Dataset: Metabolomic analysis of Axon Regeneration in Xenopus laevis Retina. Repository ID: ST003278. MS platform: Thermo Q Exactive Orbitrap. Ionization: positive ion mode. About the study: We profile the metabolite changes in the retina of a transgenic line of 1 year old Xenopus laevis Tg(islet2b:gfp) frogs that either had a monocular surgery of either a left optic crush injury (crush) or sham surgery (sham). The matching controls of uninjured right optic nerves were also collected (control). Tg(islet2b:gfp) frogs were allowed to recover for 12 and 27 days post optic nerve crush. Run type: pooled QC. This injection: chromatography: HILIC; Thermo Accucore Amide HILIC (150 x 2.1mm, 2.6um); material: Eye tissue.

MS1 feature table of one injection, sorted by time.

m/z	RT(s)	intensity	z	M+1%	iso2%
139.050	121	1.3e5	-	-	-
119.118	121	1.3e5	-	-	-
301.074	121	1.0e5	-	-	-
215.124	121	1.0e5	-	-	-
153.138	121	1.0e5	-	-	-
127.123	121	9.3e4	-	-	-
132.003	121	8.4e4	-	-	-
146.980	121	7.0e4	-	-	-
148.096	121	6.7e4	-	-	-
180.087	121	6.6e4	-	-	-
631.298	121	6.4e4	-	-	-
140.068	121	5.9e4	-	-	-
155.117	121	5.7e4	-	-	-
123.055	121	5.5e4	-	-	-
585.285	121	5.1e4	-	-	-
146.018	121	4.9e4	-	-	-
122.096	121	4.9e4	-	-	-
156.041	121	4.8e4	-	-	-
675.324	121	4.7e4	-	-	-
108.081	121	4.5e4	-	-	-
241.183	121	4.4e4	-	-	-
252.143	121	4.0e4	-	-	-
158.963	121	3.9e4	-	-	-
206.101	121	3.8e4	-	-	-
685.389	121	3.8e4	-	-	-
210.133	121	3.7e4	-	-	-
719.350	121	3.6e4	-	-	-
120.080	121	3.5e4	-	-	-
144.138	121	3.4e4	-	-	-
159.112	121	3.2e4	-	-	-
117.102	121	3.0e4	-	-	-
176.143	121	3.0e4	-	-	-
151.096	121	3.0e4	-	-	-
134.096	121	3.0e4	-	-	-
629.311	121	3.0e4	-	-	-
169.169	121	2.9e4	-	-	-
321.129	123	4.0e5	1	13	-
133.076	123	4.0e5	-	-	-
409.181	123	4.0e5	1	17	-
353.144	123	3.9e5	1	26	-
